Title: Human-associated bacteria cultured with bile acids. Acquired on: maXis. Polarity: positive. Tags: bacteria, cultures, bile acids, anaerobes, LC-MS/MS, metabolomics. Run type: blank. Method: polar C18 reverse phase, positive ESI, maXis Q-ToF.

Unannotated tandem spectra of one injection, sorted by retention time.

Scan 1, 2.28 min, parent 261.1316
82.0665   11; 83.0617   8; 84.9615   29; 110.0716   8; 117.0710   11; 148.9879   7; 163.0751   9; 171.9294   10; 172.9770   7; 176.9572   9; 176.9954   9; 180.0869   8; 182.1031   6; 182.9984   7; 183.9771   8; 188.9191   5; 189.0435   4; 194.9094   10; 195.8917   8; 201.1087   11; 216.0181   4; 232.8771   6; 238.8913   8; 261.1332   100

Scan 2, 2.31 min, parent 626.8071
99.9950   12; 127.0461   12; 129.1022   13; 150.9448   18; 152.0572   9; 275.9940   10; 312.9308   10; 326.9817   12; 384.2732   15; 385.2473   10; 394.9806   15; 471.2197   16; 512.7876   10; 519.7720   10; 531.0977   12; 538.0801   10; 538.8107   10; 540.0110   12; 541.0114   15; 556.8314   10; 560.1910   11; 560.5029   10; 584.7488   18; 615.3289   10; 623.0349   97; 624.0302   100; 624.1806   10; 625.0453   11

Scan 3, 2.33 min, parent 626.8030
127.0876   8; 129.0663   8; 161.0281   9; 226.9538   8; 228.1272   8; 267.9419   8; 350.2188   8; 353.9554   9; 379.1492   10; 385.2512   13; 386.2660   10; 391.6968   9; 393.1480   8; 433.1944   9; 456.2871   8; 456.9940   9; 457.1430   8; 471.0029   10; 493.3121   8; 497.2407   10; 518.6771   8; 541.0133   26; 548.2290   10; 603.3072   10; 622.0281   17; 623.0368   100; 624.0364   58; 625.0246   21

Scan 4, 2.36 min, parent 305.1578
84.0794   6; 102.9709   8; 118.9916   7; 121.9908   6; 131.0526   7; 134.9238   7; 179.8848   4; 186.1159   8; 186.9124   8; 189.0480   6; 191.8836   8; 196.8629   4; 200.1121   6; 200.9494   5; 200.9818   6; 202.8424   4; 210.8952   5; 217.1086   6; 224.9129   8; 231.8734   5; 263.9025   6; 274.8900   6; 282.8380   6; 305.1571   100

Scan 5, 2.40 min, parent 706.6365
84.0458   26; 86.0972   19; 115.0897   11; 153.1125   16; 158.9656   12; 173.0901   19; 177.0888   10; 191.1218   11; 226.1168   12; 242.1138   13; 291.1514   11; 341.1806   12; 386.2037   10; 410.2157   10; 422.9616   10; 434.9761   12; 441.2075   11; 487.2327   12; 489.2270   10; 529.7589   11; 534.2654   14; 622.0270   13; 644.0133   100; 645.0195   34; 652.0938   12; 655.6868   11; 677.2667   16; 704.9962   11

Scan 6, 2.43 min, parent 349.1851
83.9776   8; 84.0434   7; 84.0823   18; 110.0999   7; 143.0157   7; 157.0123   10; 159.1212   7; 170.0228   8; 184.8840   8; 192.0365   9; 196.9689   7; 199.0218   7; 210.8888   8; 213.0481   8; 218.0103   7; 232.9460   6; 236.8724   8; 250.9366   7; 264.9139   11; 269.8580   8; 275.8276   7; 279.0917   7; 285.0880   8; 296.9015   8; 304.9596   7; 313.9658   11; 347.1610   7; 349.1862   100

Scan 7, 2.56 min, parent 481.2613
129.1060   10; 142.0517   8; 156.8898   7; 157.0842   10; 189.0487   8; 228.0129   9; 232.9225   8; 242.8866   11; 252.9733   7; 258.9355   7; 259.1068   9; 264.1547   6; 278.8595   9; 284.9207   8; 294.8276   7; 298.8595   10; 320.1094   8; 338.9851   7; 356.2647   7; 363.8575   7; 370.2524   6; 377.2573   7; 397.3864   8; 415.8677   12; 418.3087   13; 438.0570   11; 476.7552   7; 481.2615   100

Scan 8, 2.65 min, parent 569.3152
120.0799   9; 129.1049   7; 210.9176   9; 236.9110   7; 240.9653   5; 297.0437   6; 302.8997   5; 323.1435   10; 354.8015   10; 368.6648   10; 380.1212   6; 384.3079   9; 392.8846   7; 393.4152   11; 410.2859   6; 420.9512   6; 437.1737   7; 444.2054   7; 465.3443   8; 478.8927   6; 478.9557   9; 484.7929   7; 486.7857   5; 492.1022   5; 499.7960   6; 524.7737   10; 567.6808   5; 569.3137   100

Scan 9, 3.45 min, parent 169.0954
76.9278   7; 78.9970   7; 84.9609   100; 102.9683   8; 121.0274   5; 133.0206   10; 143.9923   11; 152.0747   8; 169.0973   6

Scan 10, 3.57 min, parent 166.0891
76.9293   7; 84.9604   100; 86.9576   5; 102.9701   5; 103.0544   15; 120.0821   23; 123.0103   6; 150.0687   5; 158.9885   5; 164.0821   5

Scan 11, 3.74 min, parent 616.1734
84.0795   25; 185.9551   29; 251.2420   26; 251.3070   54; 288.9275   31; 292.8751   25; 304.9555   44; 326.8978   24; 329.0390   33; 362.8941   27; 393.9666   34; 407.8477   40; 412.7585   35; 446.0080   32; 455.9900   62; 466.8936   29; 476.0135   28; 477.9845   25; 483.9289   29; 486.7921   28; 495.0174   33; 498.1469   29; 517.8240   35; 540.0066   53; 555.1500   25; 557.1676   89; 558.1628   63; 616.1719   100

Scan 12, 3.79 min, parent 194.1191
84.9614   9; 99.0029   7; 105.0725   6; 107.0503   59; 108.0533   5; 114.9891   8; 135.0452   100; 136.0516   11; 139.0171   7; 147.0742   5; 153.9380   4; 161.0304   8; 180.9320   11; 194.1164   12

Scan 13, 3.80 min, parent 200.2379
84.9612   5; 85.1027   5; 85.9455   3; 91.0558   7; 113.9645   6; 114.9160   4; 116.1444   46; 116.8814   4; 117.1486   4; 123.1164   6; 123.9431   7; 124.9932   6; 131.0836   5; 140.9635   7; 149.9157   5; 158.9270   4; 158.9689   8; 162.9203   4; 168.9684   4; 174.9749   11; 176.8872   5; 176.9573   5; 176.9773   4; 178.9977   5; 185.0089   6; 190.9099   3; 194.9932   10; 200.2388   100

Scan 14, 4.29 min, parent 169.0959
84.9607   100; 102.9734   10; 136.9409   9; 160.0272   8; 162.0082   8

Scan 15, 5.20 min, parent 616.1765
90.9755   5; 120.0879   4; 165.0692   5; 175.0342   4; 201.1118   5; 203.0282   6; 227.9955   5; 300.9061   7; 300.9931   4; 318.9964   4; 320.9119   5; 326.8923   5; 330.0204   5; 381.2067   4; 415.9899   4; 420.8957   12; 449.2320   6; 455.9884   6; 472.9593   5; 498.1437   4; 540.0291   4; 557.1636   44; 558.1595   4; 573.1605   4; 574.1588   4; 613.3773   7; 614.1824   4; 616.1741   100

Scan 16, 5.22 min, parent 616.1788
128.9546   6; 158.9639   8; 206.8900   5; 245.9363   5; 248.9182   4; 281.8568   4; 294.8809   4; 298.8909   5; 308.9650   4; 322.8354   4; 322.9104   4; 362.8749   6; 365.1631   4; 440.1281   5; 466.1244   5; 477.9844   4; 480.9084   5; 498.1562   7; 499.1723   5; 504.8302   6; 544.1664   4; 557.1649   43; 557.9839   4; 558.1539   6; 559.1727   6; 570.9851   5; 572.1434   5; 616.1776   100

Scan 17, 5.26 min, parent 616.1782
86.0946   3; 152.9417   4; 180.9370   4; 206.9762   3; 218.9265   4; 226.9498   3; 234.9284   5; 250.9140   3; 262.9326   4; 267.9368   3; 288.9251   4; 322.8768   4; 340.8959   3; 364.8513   3; 390.9356   3; 434.8472   4; 436.8199   3; 455.9904   4; 498.1563   4; 528.1520   4; 529.1733   5; 539.9869   4; 540.9973   4; 557.1640   39; 558.1645   40; 572.1531   6; 614.1605   8; 616.1740   100

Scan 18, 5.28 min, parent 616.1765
76.9352   4; 86.0969   4; 133.0877   3; 133.9738   3; 158.9648   3; 168.9385   3; 191.9554   3; 227.9612   3; 233.1155   3; 289.9223   2; 325.0248   4; 338.8942   3; 339.8524   4; 455.9917   4; 466.8316   3; 473.1466   2; 498.1562   3; 498.2257   3; 509.9136   3; 539.9942   5; 555.1631   4; 557.1653   61; 558.1628   27; 559.1674   11; 572.1538   5; 572.8666   2; 614.1924   7; 616.1751   100

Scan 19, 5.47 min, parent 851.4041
90.9774   15; 158.9622   13; 226.9521   30; 230.9332   11; 240.0965   9; 248.9204   9; 258.9134   10; 302.1646   10; 330.9049   14; 342.8474   9; 372.8293   14; 417.1919   9; 437.1956   100; 437.2704   9; 438.1959   49; 439.2040   12; 444.9002   12; 486.2467   12; 490.8139   13; 506.7262   12; 513.0855   9; 518.8716   10; 553.0085   13; 571.8828   10; 681.8088   10; 700.4573   11; 740.8596   10; 760.9056   12

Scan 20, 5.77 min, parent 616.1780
90.9780   4; 113.0646   3; 158.9692   5; 290.9038   4; 350.9570   4; 410.1527   4; 498.1537   6; 499.1458   5; 528.1636   7; 544.1451   4; 555.1607   7; 556.1861   4; 557.1625   77; 558.1699   19; 559.1700   5; 560.1577   5; 560.7740   5; 572.1520   13; 574.1550   4; 613.3657   4; 614.1693   9; 616.1756   100

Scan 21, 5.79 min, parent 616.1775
125.9949   3; 300.9084   2; 366.8881   2; 370.8706   3; 474.9728   2; 475.9865   3; 498.1612   3; 544.1445   3; 555.1854   4; 556.1888   3; 557.1667   53; 558.1667   21; 559.1691   3; 572.1499   4; 598.1507   2; 614.1712   11; 616.1749   100

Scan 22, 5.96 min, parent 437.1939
85.1059   100; 90.9599   38; 133.9800   41; 158.9577   48; 176.9922   67; 181.0773   74; 193.0293   46; 195.1004   62; 204.9924   45; 210.1842   35; 225.0682   48; 227.2138   52; 232.9111   48; 260.1170   62; 288.0516   62; 309.2166   62; 329.0252   48; 362.8858   61; 391.2298   35; 393.2151   54; 434.3700   33; 435.2655   30

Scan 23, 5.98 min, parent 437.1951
120.0014   8; 122.9491   9; 136.9193   13; 138.9403   12; 158.0318   14; 158.9729   27; 192.9394   13; 201.1616   11; 209.1055   10; 210.1873   32; 214.9194   9; 240.8775   10; 259.0611   11; 311.1584   9; 362.8599   6; 374.2380   16; 388.8086   9; 404.2608   13; 435.2735   17; 437.1933   100

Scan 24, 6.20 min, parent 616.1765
90.9776   2; 498.1466   3; 499.1586   3; 543.1610   6; 556.1743   2; 557.1643   51; 558.1646   19; 559.1661   3; 572.1545   3; 614.1690   4; 616.1755   100

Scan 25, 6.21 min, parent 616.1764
158.9721   2; 226.9541   3; 498.1505   7; 499.1673   3; 555.1716   4; 556.1644   3; 557.1623   52; 558.1681   22; 559.1716   6; 572.1520   2; 614.1864   6; 616.1786   100

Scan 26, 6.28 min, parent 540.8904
90.9758   13; 123.0621   10; 129.9571   6; 132.9659   6; 135.0043   9; 144.0766   9; 162.0940   14; 173.0567   7; 176.0594   8; 200.9521   100; 201.9556   7; 205.0479   6; 208.1392   8; 241.1284   8; 256.2697   5; 268.8710   8; 274.9184   12; 283.2531   5; 302.9137   7; 307.0849   7; 311.2741   6; 336.9229   5; 362.8605   8; 383.2138   6; 387.1904   7; 446.7762   6; 510.8676   6; 538.3436   9

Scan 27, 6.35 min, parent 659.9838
116.0730   5; 128.9524   4; 173.0720   7; 226.9555   8; 264.9291   5; 279.0220   4; 317.1948   4; 319.2257   5; 336.9390   5; 340.9643   5; 344.8088   4; 477.2016   5; 504.9196   6; 517.9032   5; 523.2827   7; 542.1530   4; 543.1767   5; 557.1696   15; 558.1731   18; 559.1429   5; 604.1487   6; 615.0679   6; 616.1740   100; 617.1804   59; 617.2507   4; 618.1852   11; 634.1744   6; 655.1683   4

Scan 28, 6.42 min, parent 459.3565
177.0981   10; 177.1633   11; 184.8881   12; 189.0116   7; 206.0716   11; 252.8764   17; 283.2683   7; 287.0961   11; 319.2273   7; 419.2311   7; 457.3188   5; 459.3544   100

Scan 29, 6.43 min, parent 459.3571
90.9786   9; 119.0930   10; 120.9887   7; 128.9550   7; 154.0660   13; 207.0385   8; 221.0725   7; 233.1568   6; 283.2687   11; 305.0247   6; 321.1400   8; 353.1581   5; 389.2448   7; 392.2426   6; 416.0532   6; 441.3289   7; 456.1025   6; 457.1673   6; 459.3562   100

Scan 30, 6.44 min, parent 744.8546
90.9761   12; 128.9535   16; 128.9962   10; 158.9655   13; 200.9530   100; 201.1640   9; 202.9613   10; 210.0805   9; 224.2421   11; 226.9492   18; 242.9389   12; 269.8783   10; 270.9977   9; 310.9299   9; 336.9403   20; 385.2475   9; 400.9085   9; 403.0508   14; 404.9106   17; 447.2426   9; 459.3559   10; 499.1603   10; 527.2330   9; 586.0462   11; 677.9504   9; 682.3392   9; 728.1090   10; 743.3170   9
